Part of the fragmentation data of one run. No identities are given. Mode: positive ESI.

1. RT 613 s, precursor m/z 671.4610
       mz        RA
===================
  389.245        69
  405.242        78
  409.263        68
  438.282        68
  447.286       100
  505.331        81
  563.373        67
  621.413        88
  668.104        69
  668.771        67

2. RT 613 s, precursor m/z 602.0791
       mz        RA
===================
  313.194        47
  351.223        59
  380.244        58
  389.249        70
  409.262        60
  438.284        75
  438.784        44
  447.289       100
  467.305        75
  505.331        54

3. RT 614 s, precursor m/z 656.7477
       mz        RA
===================
  389.227        64
  395.222        64
  409.238        60
  419.233        74
  424.241        74
  447.260       100
  593.345        62
  621.376        70
  651.388        61
  653.386        65

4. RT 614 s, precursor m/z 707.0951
       mz        RA
===================
  115.067         2
  117.083         2
  175.120         2
  424.239         2
  658.067         2
  658.399         2
  658.733         5
  659.060         3
  687.411         1
  707.095       100

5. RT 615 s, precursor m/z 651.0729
       mz        RA
===================
  117.082        62
  366.204        66
  389.223        78
  395.225        77
  409.241        67
  419.232        75
  424.245        92
  438.764        63
  447.264        66
  453.260       100

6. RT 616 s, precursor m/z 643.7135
       mz        RA
===================
  117.081         2
  380.213         1
  389.217         2
  402.222         2
  431.741         2
  447.250         2
  491.276         2
  563.328         2
  621.366         2
  643.713       100

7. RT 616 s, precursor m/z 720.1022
       mz        RA
===================
  117.081        64
  389.217        62
  403.215        55
  447.256        65
  461.252        69
  490.270        86
  519.285        72
  716.414        83
  716.743        93
  717.080       100

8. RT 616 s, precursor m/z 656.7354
       mz        RA
===================
  115.066        76
  117.080       100
  303.150        60
  395.217        65
  419.226        67
  453.756        61
  477.261        78
  482.275        57
  609.688        59
  653.368        79

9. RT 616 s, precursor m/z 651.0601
       mz        RA
===================
  117.080        59
  175.119        59
  424.235        70
  438.249        49
  453.256       100
  453.751        60
  482.272        91
  496.787        49
  511.290        66
  563.329        52

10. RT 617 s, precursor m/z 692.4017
       mz        RA
===================
  117.079         4
  361.186         2
  389.213         2
  409.230         2
  438.248         2
  453.253         2
  505.285         3
  643.707         4
  644.040         3
  692.401       100

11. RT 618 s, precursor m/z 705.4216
       mz        RA
===================
  117.079        88
  389.215       100
  409.230        86
  447.250        94
  505.285        90
  621.360        85
  658.042        92
  658.382        78
  658.718        77
  681.375        72

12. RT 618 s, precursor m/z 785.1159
       mz        RA
===================
  396.211         3
  439.237         3
  706.735         4
  721.750         3
  722.085         3
  736.091         4
  736.423        10
  736.759         5
  737.409         4
  785.117       100

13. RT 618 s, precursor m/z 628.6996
       mz        RA
===================
  117.078         3
  331.175         2
  371.209         2
  380.215         2
  389.218         2
  447.248         3
  467.263         2
  505.288         5
  563.321         5
  628.699       100

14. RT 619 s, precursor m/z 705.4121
       mz        RA
===================
  186.103        67
  389.211       100
  438.237        69
  447.245        80
  467.759        59
  505.278        69
  563.316        72
  621.351        59
  702.059        76
  702.390        64

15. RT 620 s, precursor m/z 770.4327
       mz        RA
===================
  453.251         2
  548.297         2
  692.394         2
  692.730         2
  707.407         2
  721.402         4
  721.740         5
  722.072         6
  722.735         3
  770.432       100

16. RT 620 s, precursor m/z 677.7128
       mz        RA
===================
  108.072         3
  117.080         3
  137.092         3
  424.222         3
  447.243         3
  505.274         3
  629.031         3
  674.856         3
  675.366         4
  677.711       100

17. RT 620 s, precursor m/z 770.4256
       mz        RA
===================
  117.078         2
  352.162         2
  692.378         2
  692.718         2
  707.060         2
  721.393         2
  721.738         3
  722.066         4
  722.399         2
  770.425       100

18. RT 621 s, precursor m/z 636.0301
       mz        RA
===================
  117.076        65
  186.100        58
  375.191        86
  402.209        57
  402.706        59
  409.219       100
  431.226        66
  433.225        59
  467.254        60
  489.257        81

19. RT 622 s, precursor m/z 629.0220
       mz        RA
===================
  380.203         2
  389.206         2
  409.218         2
  438.238         1
  447.241         2
  496.276         1
  505.274         2
  563.312         2
  621.344         2
  629.022       100

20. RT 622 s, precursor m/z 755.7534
       mz        RA
===================
  460.237         1
  468.236         1
  497.267         2
  512.256         1
  706.725         3
  707.055         5
  707.391         3
  709.375         1
  725.379         1
  755.754       100

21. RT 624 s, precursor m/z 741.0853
       mz        RA
===================
  424.224         2
  475.248         2
  482.258         3
  535.285         2
  677.709         2
  692.058         8
  692.391         4
  692.724         7
  693.385         2
  741.086       100

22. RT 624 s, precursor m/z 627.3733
       mz        RA
===================
  389.208        90
  409.220        55
  438.240        69
  438.744        61
  447.245        90
  496.278        66
  505.280       100
  525.290        52
  563.317        90
  621.353        84

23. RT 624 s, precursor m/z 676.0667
       mz        RA
===================
  419.216        85
  424.227        79
  438.236        66
  447.247       100
  453.244        68
  477.253        85
  593.323        71
  628.692        92
  629.024        89
  629.356        90

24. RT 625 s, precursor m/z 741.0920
       mz        RA
===================
  313.165         1
  439.234         1
  446.240         2
  447.252         1
  692.395         3
  692.730         3
  693.069         1
  725.387         1
  737.427         1
  741.092       100

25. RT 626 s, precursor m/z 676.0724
       mz        RA
===================
  331.175        50
  389.212        71
  438.245        71
  447.250        69
  453.244        69
  482.265        70
  511.284        68
  621.356        51
  628.696        62
  629.033       100

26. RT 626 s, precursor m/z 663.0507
       mz        RA
===================
  117.079         3
  175.117         2
  389.212         2
  402.221         3
  447.246         2
  489.266         2
  506.285         2
  563.324         2
  621.353         2
  663.050       100

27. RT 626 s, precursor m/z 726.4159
       mz        RA
===================
  419.219         2
  431.240         2
  453.246         2
  511.280         2
  533.290         2
  677.388         4
  677.723         4
  678.060         6
  678.396         3
  726.418       100

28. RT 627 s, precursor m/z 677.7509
       mz        RA
===================
  361.197         1
  389.227         1
  395.231         1
  447.265         1
  453.264         1
  482.285         1
  563.339         1
  593.348         1
  621.380         1
  677.751       100

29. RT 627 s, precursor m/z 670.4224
       mz        RA
===================
  380.729        67
  395.227        71
  409.240        92
  419.239        60
  424.244        97
  438.260       100
  453.262        84
  460.275        63
  467.280        65
  482.284       100

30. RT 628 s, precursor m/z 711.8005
       mz        RA
===================
  186.121         2
  402.248         3
  438.275         3
  662.770         4
  663.103         4
  663.436         6
  663.767         4
  692.118         2
  692.788         3
  711.800       100

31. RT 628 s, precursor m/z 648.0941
       mz        RA
===================
  137.103         4
  157.100         3
  175.131         4
  186.120         3
  389.243         8
  409.259         3
  505.321         3
  563.360         4
  644.768         3
  648.093       100

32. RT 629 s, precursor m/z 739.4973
       mz        RA
===================
  117.088        54
  409.259        56
  447.285        65
  461.282        60
  505.328        57
  519.316        52
  621.406        65
  735.804       100
  736.137        86
  736.478        80

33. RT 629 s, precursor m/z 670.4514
       mz        RA
===================
  438.281        25
  453.287        22
  482.305        23
  648.094        43
  648.427        65
  667.423        31
  667.672       100
  667.922        29
  668.174        39
  668.416        21

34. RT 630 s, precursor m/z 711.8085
       mz        RA
===================
  389.252         1
  417.262         1
  447.291         1
  505.329         1
  563.369         1
  621.410         1
  662.776         2
  663.107         2
  663.444         2
  711.808       100

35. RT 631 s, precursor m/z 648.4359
       mz        RA
===================
  117.091         2
  389.246         2
  409.262         2
  447.288         3
  496.330         2
  505.331         2
  621.415         3
  645.668         2
  645.923         2
  648.435       100

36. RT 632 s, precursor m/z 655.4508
       mz        RA
===================
  375.231        54
  389.249        64
  402.253        68
  431.279        60
  438.285        49
  460.298        52
  467.308       100
  467.811        55
  489.317        73
  518.348        49

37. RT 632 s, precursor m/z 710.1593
       mz        RA
===================
  359.220        59
  388.243        66
  389.251        56
  417.264        59
  446.280        62
  505.334        72
  621.415        54
  662.779        96
  663.116       100
  663.446        87

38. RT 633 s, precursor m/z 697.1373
       mz        RA
===================
  409.268         2
  419.265         2
  447.292         2
  467.303         2
  563.367         3
  648.105         3
  648.438         4
  648.776         4
  649.107         2
  697.137       100

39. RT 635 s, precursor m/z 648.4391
       mz        RA
===================
  389.250         2
  409.266         2
  447.290         2
  467.308         1
  505.331         1
  563.378         1
  621.418         1
  645.418         1
  645.674         1
  648.439       100

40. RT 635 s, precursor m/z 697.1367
       mz        RA
===================
  447.289         2
  453.292         2
  482.308         2
  505.330         1
  540.351         1
  648.435         2
  648.770         3
  649.106         1
  679.458         1
  697.138       100

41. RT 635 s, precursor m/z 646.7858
       mz        RA
===================
  380.245        70
  389.250        79
  409.265        90
  438.284        75
  447.290       100
  467.308        54
  496.326        49
  505.333        57
  563.374        63
  621.416        87

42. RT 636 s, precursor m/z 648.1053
       mz        RA
===================
  389.248         2
  447.292         1
  467.310         1
  505.336         2
  563.374         1
  621.417         1
  645.420         2
  645.669         3
  645.922         2
  648.106       100

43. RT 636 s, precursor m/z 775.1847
       mz        RA
===================
  133.083         2
  447.292         3
  460.815         2
  505.334         2
  621.414         3
  696.795         2
  726.486         3
  726.824         3
  727.145         2
  775.186       100

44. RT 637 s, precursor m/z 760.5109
       mz        RA
===================
  373.229         2
  446.283         2
  468.303         2
  511.321         2
  696.805         2
  711.468         4
  711.812         6
  712.149         7
  712.474         4
  760.511       100

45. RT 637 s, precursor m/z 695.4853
       mz        RA
===================
  117.090        50
  389.249        43
  419.262        51
  453.288        51
  482.312        45
  511.335        51
  648.101       100
  648.440        98
  648.770        66
  649.108        44

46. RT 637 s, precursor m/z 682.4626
       mz        RA
===================
  117.089         5
  431.278         3
  447.287         2
  505.334         2
  621.415         4
  662.775         2
  667.690         2
  678.946         3
  679.449         4
  682.461       100

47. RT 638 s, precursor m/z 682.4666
       mz        RA
===================
  117.091         2
  157.126         1
  233.171         2
  373.240         3
  460.303         2
  491.323         2
  607.397         2
  679.205         3
  679.456         2
  682.467       100

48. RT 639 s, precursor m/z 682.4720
       mz        RA
===================
  117.092         1
  373.238         1
  409.273         1
  433.282         1
  438.290         2
  447.300         2
  467.316         1
  489.325         1
  505.342         2
  682.472       100

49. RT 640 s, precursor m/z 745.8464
       mz        RA
===================
  133.089         2
  157.122         2
  419.268         2
  431.290         3
  682.470         2
  696.814         3
  697.148         5
  697.480         7
  726.165         2
  745.847       100

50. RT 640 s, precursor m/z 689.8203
       mz        RA
===================
  117.093        61
  389.254        71
  409.275       100
  424.277        59
  453.299        85
  511.334        81
  648.113        87
  648.451        82
  648.787        64
  667.466        88

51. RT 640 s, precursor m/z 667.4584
       mz        RA
===================
  117.093         4
  389.259         3
  438.292         3
  505.339         3
  621.425         5
  648.111         5
  648.449        13
  648.784         3
  664.133         3
  667.460       100

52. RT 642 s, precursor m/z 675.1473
       mz        RA
===================
  389.260        80
  402.265        69
  409.280        80
  431.287        89
  438.297       100
  447.302        74
  460.310        80
  518.342        55
  525.359        58
  547.374        52

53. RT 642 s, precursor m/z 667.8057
       mz        RA
===================
  117.094         2
  351.235         2
  389.262         2
  409.275         2
  409.778         2
  438.298         2
  447.302         2
  467.327         2
  505.347         2
  667.806       100

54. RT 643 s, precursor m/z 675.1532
       mz        RA
===================
  351.231       100
  373.244        74
  375.245        78
  409.277        83
  431.292        80
  433.291        80
  438.300        70
  447.306        81
  460.313       100
  496.338        80

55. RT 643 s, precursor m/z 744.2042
       mz        RA
===================
  389.258       100
  409.273        82
  467.317        76
  468.309        83
  496.336        74
  497.332        96
  696.823        75
  697.156        88
  740.501        91
  741.181        73

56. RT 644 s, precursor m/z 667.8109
       mz        RA
===================
  380.258         2
  380.758         1
  389.263         2
  409.282         2
  438.303         1
  447.308         2
  505.356         2
  563.395         1
  621.438         1
  667.812       100

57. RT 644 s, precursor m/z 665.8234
       mz        RA
===================
  380.257        51
  389.264        65
  409.280       100
  438.301        83
  447.309        85
  467.325        60
  505.349        76
  525.367        65
  563.393        86
  621.440        56

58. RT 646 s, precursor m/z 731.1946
       mz        RA
===================
  380.261         2
  389.267         1
  438.304         1
  446.303         2
  446.804         1
  475.330         1
  505.355         2
  682.492         2
  682.829         2
  731.195       100

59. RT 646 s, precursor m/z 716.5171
       mz        RA
===================
  409.287         2
  424.291         2
  438.308         2
  447.312         2
  482.838         2
  667.481         3
  667.816         5
  668.152         7
  668.487         5
  716.518       100

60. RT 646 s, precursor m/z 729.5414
       mz        RA
===================
  388.259        43
  438.307        40
  446.299        36
  447.312        29
  475.326        32
  504.351        30
  505.357        34
  682.157        75
  682.492       100
  682.827        67

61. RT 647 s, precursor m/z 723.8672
       mz        RA
===================
  438.300        34
  475.324        36
  504.347        32
  667.481        79
  667.814       100
  668.151        71
  668.477        48
  682.161        31
  682.496        72
  682.821        37

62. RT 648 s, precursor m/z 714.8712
       mz        RA
===================
  361.236        17
  366.249        16
  438.310        15
  453.315        16
  511.859        16
  667.486        97
  667.822       100
  668.157        65
  668.490        27
  709.506        18

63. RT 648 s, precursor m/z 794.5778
       mz        RA
===================
  173.106         4
  352.231         4
  460.321         4
  519.863         4
  731.528         5
  745.544         5
  745.873         9
  746.207         5
  746.873         4
  794.577       100

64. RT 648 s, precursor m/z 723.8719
       mz        RA
===================
  117.096        27
  475.329        31
  667.487        81
  667.821       100
  668.155        73
  668.488        30
  668.830        29
  682.162        26
  682.500        40
  701.852        31

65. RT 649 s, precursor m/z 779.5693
       mz        RA
===================
  402.284         5
  667.492         6
  667.830         4
  716.517         4
  730.875        15
  731.203        15
  731.540         8
  731.875        11
  732.211         4
  779.570       100

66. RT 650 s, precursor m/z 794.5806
       mz        RA
===================
  117.097         4
  433.299         3
  439.311         4
  454.813         5
  479.674         4
  716.200         4
  730.881         5
  745.888         5
  746.214        10
  794.580       100

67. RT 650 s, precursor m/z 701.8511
       mz        RA
===================
  158.976         3
  351.245         3
  402.281         3
  431.305         3
  433.309         4
  505.364         3
  576.920         3
  682.164         4
  682.494         3
  701.853       100

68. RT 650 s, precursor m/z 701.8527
       mz        RA
===================
  179.132         2
  409.290         3
  438.316         2
  447.314         3
  460.328         2
  467.330         2
  679.498         2
  682.164         3
  682.489         3
  701.851       100

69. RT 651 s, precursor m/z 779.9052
       mz        RA
===================
  410.781         3
  490.340         4
  667.495         4
  667.823         4
  668.160         4
  716.528         3
  730.865         4
  731.208         6
  731.544         3
  779.906       100

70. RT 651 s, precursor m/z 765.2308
       mz        RA
===================
  117.098         4
  175.146         4
  380.265         4
  453.321         4
  701.861         4
  716.198         9
  716.529        22
  716.862        16
  717.194         7
  765.230       100

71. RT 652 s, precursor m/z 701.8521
       mz        RA
===================
  117.097         2
  409.286         1
  431.304         2
  447.320         2
  460.328         1
  505.358         2
  549.393         2
  563.408         2
  665.481         1
  701.854       100

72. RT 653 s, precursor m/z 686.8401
       mz        RA
===================
  186.141         3
  313.217         4
  389.275         6
  438.316         3
  505.365         4
  667.492        19
  667.826        12
  668.162         8
  683.164         3
  686.839       100

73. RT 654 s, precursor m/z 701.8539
       mz        RA
===================
  117.098         1
  351.246         1
  375.258         1
  380.265         1
  402.282         1
  438.315         1
  460.327         2
  505.363         1
  679.500         1
  701.854       100

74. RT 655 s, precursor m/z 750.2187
       mz        RA
===================
  117.097         5
  447.314         4
  701.522        26
  701.856        16
  702.188        21
  702.523        17
  702.860         7
  731.541         4
  748.235         4
  750.221       100

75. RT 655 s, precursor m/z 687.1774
       mz        RA
===================
  117.097         3
  438.320         3
  447.321         3
  467.337         2
  496.359         2
  667.824         2
  668.164         3
  679.500         2
  685.489         3
  687.178       100

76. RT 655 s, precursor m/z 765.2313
       mz        RA
===================
  117.099         2
  352.242         2
  468.336         2
  497.853         2
  505.356         2
  563.408         1
  701.512         2
  716.526         3
  716.865         2
  765.231       100

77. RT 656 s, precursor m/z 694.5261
       mz        RA
===================
  373.259        79
  380.272        81
  389.276        79
  409.288        90
  431.309        85
  431.804        92
  433.306        86
  447.319       100
  489.348        56
  576.411        57

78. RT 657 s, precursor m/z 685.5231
       mz        RA
===================
  117.098        81
  409.291        99
  438.314        81
  447.320       100
  467.338        65
  496.358        52
  621.455        63
  679.499        58
  680.503        55
  682.503        53

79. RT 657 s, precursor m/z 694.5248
       mz        RA
===================
  117.098        60
  157.130        56
  351.245        48
  373.263        51
  409.291        67
  431.305        80
  438.312       100
  447.320        56
  489.359        67
  491.347        53

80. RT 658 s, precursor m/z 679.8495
       mz        RA
===================
  117.099        62
  380.268        81
  409.293        84
  409.796        65
  438.312       100
  447.320        88
  467.336        67
  496.359        76
  496.860        61
  525.380        79

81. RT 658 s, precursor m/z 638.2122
       mz        RA
===================
   87.047        11
  158.973        13
  221.153        11
  255.157        11
  349.202        12
  474.816        16
  518.861        11
  547.908        11
  584.911        14
  638.211       100

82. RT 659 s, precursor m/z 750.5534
       mz        RA
===================
  389.273         2
  446.313         2
  447.324         2
  453.323         2
  504.354         2
  701.513         3
  701.851         6
  702.185         6
  702.514         3
  750.553       100

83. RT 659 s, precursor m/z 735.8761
       mz        RA
===================
  389.282         2
  438.315         2
  453.316         4
  686.842         9
  687.177        15
  687.509        17
  687.842         5
  688.175         3
  688.854         3
  735.878       100

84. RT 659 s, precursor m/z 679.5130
       mz        RA
===================
  380.267        67
  389.273        87
  409.290        60
  409.789        39
  438.311        86
  447.321        48
  467.336       100
  496.360        51
  496.859        39
  505.365        50

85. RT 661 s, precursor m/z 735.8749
       mz        RA
===================
  244.183         2
  366.244         2
  409.292         2
  447.319         2
  511.364         2
  686.839         9
  687.175         6
  687.505        11
  687.841         4
  735.875       100

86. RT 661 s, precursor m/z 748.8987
       mz        RA
===================
  330.220        58
  446.310        45
  447.318        46
  475.330        67
  563.408        44
  701.513        91
  701.849       100
  702.185        79
  702.520        78
  746.213        48

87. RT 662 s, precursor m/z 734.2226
       mz        RA
===================
  117.096        14
  233.186        12
  395.271        11
  409.293        14
  438.316        13
  453.320        11
  686.841       100
  687.175       100
  687.506        53
  687.846        38

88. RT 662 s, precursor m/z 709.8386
       mz        RA
===================
  686.840        78
  687.175       100
  687.509        60
  687.843        31
  688.181        14
  688.504         6
  706.517         5
  706.860         7
  707.168         6
  708.259         6

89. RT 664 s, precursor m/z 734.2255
       mz        RA
===================
  431.302        13
  438.314        11
  453.319        14
  496.358        11
  679.491        12
  686.842        65
  687.177       100
  687.509        48
  687.843        20
  688.181        12

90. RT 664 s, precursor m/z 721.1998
       mz        RA
===================
  175.144         3
  438.312         3
  447.316         4
  496.354         3
  563.410         4
  701.516         8
  701.855         4
  702.181         5
  718.756         3
  721.200       100

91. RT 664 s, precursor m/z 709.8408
       mz        RA
===================
  686.842        97
  687.175       100
  687.512        69
  687.844        37
  688.176        14
  688.511        12
  706.196        17
  706.523        16
  706.859        20
  707.195        13

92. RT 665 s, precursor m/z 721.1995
       mz        RA
===================
  117.099         2
  389.273         3
  438.314         2
  460.327         2
  467.333         3
  518.869         2
  701.513         4
  701.848         2
  718.487         2
  721.201       100

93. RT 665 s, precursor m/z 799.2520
       mz        RA
===================
  186.137         6
  686.836        13
  687.176        10
  687.516         5
  750.225         7
  750.551         9
  750.895         5
  751.539         5
  795.583         6
  799.253       100

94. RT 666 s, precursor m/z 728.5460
       mz        RA
===================
  117.096        30
  366.247        25
  380.268        31
  438.314        30
  511.364        28
  569.411        26
  686.839        75
  687.174       100
  687.511        39
  706.519        27

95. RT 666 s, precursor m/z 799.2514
       mz        RA
===================
  117.094         4
  482.340         5
  687.172         9
  687.509         6
  721.541         5
  735.876         5
  750.216         4
  750.553         6
  750.887         7
  799.254       100

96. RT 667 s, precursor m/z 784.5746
       mz        RA
===================
  186.135         3
  475.828         4
  497.357         4
  721.212         5
  735.538        11
  735.875        18
  736.205        13
  736.541         6
  736.872         3
  784.576       100

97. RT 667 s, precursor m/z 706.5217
       mz        RA
===================
  447.308         5
  545.402         3
  554.404         4
  563.405         4
  686.836        29
  687.169        21
  687.510        12
  687.844         6
  703.513         5
  706.522       100

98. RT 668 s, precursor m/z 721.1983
       mz        RA
===================
  380.272         1
  389.270         1
  402.280         1
  409.287         2
  438.308         1
  467.340         2
  496.850         2
  518.372         1
  607.432         1
  721.199       100

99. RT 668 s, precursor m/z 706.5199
       mz        RA
===================
  175.145         2
  371.261         3
  467.334         2
  505.364         2
  621.456         2
  686.838         8
  687.173        11
  687.510         6
  687.839         4
  706.522       100

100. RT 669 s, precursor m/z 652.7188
       mz        RA
===================
  133.088        10
  436.303         7
  469.991         7
  491.329         8
  504.053         8
  505.364         8
  577.400        10
  580.081         8
  592.419         9
  652.717       100

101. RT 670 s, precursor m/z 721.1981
       mz        RA
===================
  117.096         2
  431.304         3
  433.300         2
  447.319         2
  460.321         3
  467.331         2
  489.351         2
  518.369         2
  665.482         2
  721.199       100

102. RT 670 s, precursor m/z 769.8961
       mz        RA
===================
  446.308         2
  554.402         3
  706.201         2
  720.858        14
  721.198        17
  721.532         9
  721.866        10
  722.199         4
  750.207         3
  769.899       100

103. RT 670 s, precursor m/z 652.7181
       mz        RA
===================
  108.094         7
  349.242         6
  382.254         8
  418.278         7
  424.302         9
  432.288         7
  446.304         8
  584.816         6
  627.155         7
  652.719       100

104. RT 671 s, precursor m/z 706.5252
       mz        RA
===================
  409.292         2
  438.315         2
  447.320         2
  467.339         2
  496.359         2
  505.362         2
  525.377         2
  679.497         2
  687.178         2
  706.526       100

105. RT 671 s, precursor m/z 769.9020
       mz        RA
===================
  405.269         3
  446.312         2
  475.334         3
  706.533         3
  720.868        13
  721.207        12
  721.535        10
  721.872         4
  722.212         3
  769.902       100

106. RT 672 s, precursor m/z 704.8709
       mz        RA
===================
  389.276        72
  409.290        65
  409.791        60
  438.315        89
  438.815        55
  447.319       100
  467.333        96
  496.361        84
  505.366        59
  525.378        69

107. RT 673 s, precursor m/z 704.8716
       mz        RA
===================
  380.265        46
  409.289        70
  438.315       100
  438.818        49
  447.320        85
  467.338        71
  496.356        64
  505.367        55
  563.411        55
  679.501        95

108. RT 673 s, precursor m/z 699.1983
       mz        RA
===================
  371.269        45
  380.266        40
  409.291        85
  438.316        75
  447.321        44
  467.335        67
  467.832        44
  496.358       100
  505.360        43
  525.379        55

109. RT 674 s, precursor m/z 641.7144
       mz        RA
===================
  373.260         7
  402.272         6
  458.838         6
  496.367         6
  525.391         6
  559.278         7
  569.901         8
  592.454         6
  619.367         8
  641.714       100

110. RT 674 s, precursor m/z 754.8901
       mz        RA
===================
  117.098         7
  467.332         6
  482.349         6
  706.191        25
  706.527        42
  706.860        24
  707.194        26
  707.533         9
  735.552         7
  754.892       100

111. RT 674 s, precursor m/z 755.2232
       mz        RA
===================
  419.287         5
  438.313         4
  467.331         4
  621.449         4
  706.189        17
  706.523        29
  706.858        23
  707.200         7
  707.868         5
  755.223       100

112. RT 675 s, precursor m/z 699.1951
       mz        RA
===================
  233.188        73
  351.244        62
  380.267        83
  409.289        88
  438.311        92
  447.320        80
  467.337        86
  467.839       100
  496.359        74
  496.861        64

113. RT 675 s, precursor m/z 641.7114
       mz        RA
===================
  327.246        12
  373.254        11
  389.270        13
  437.218        13
  460.326        13
  496.338        14
  518.718        10
  621.452        10
  622.436        13
  641.711       100

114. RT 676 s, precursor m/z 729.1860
       mz        RA
===================
  689.502         5
  705.737         5
  705.826         5
  706.188        65
  706.522       100
  706.769         5
  706.857        52
  707.194        28
  707.528        13
  726.212         6

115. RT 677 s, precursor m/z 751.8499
       mz        RA
===================
  380.263        10
  395.285         8
  424.300         9
  438.308         9
  706.190        83
  706.521       100
  706.857        61
  707.189        31
  707.532        15
  750.226        10

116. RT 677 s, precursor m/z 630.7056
       mz        RA
===================
   90.982        10
  158.970        16
  184.904        10
  344.227        10
  381.268        15
  425.287        15
  438.315        11
  440.311        10
  534.369        14
  630.702       100

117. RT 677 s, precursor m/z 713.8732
       mz        RA
===================
  117.097        70
  186.134        48
  344.247        45
  438.317        62
  496.354        60
  518.370        60
  710.993        46
  711.497        80
  711.758        64
  711.845       100

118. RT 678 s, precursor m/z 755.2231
       mz        RA
===================
  482.340         2
  598.424         2
  679.495         2
  706.189         9
  706.522        10
  706.855         9
  707.191         6
  707.520         2
  707.859         2
  755.223       100

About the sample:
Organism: Mus musculus
MS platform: maXis
Method: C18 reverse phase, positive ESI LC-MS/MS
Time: day of treatment: d4
Treatment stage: Treatment
Material: feces
Treatment: pHMO in drinking water
Repository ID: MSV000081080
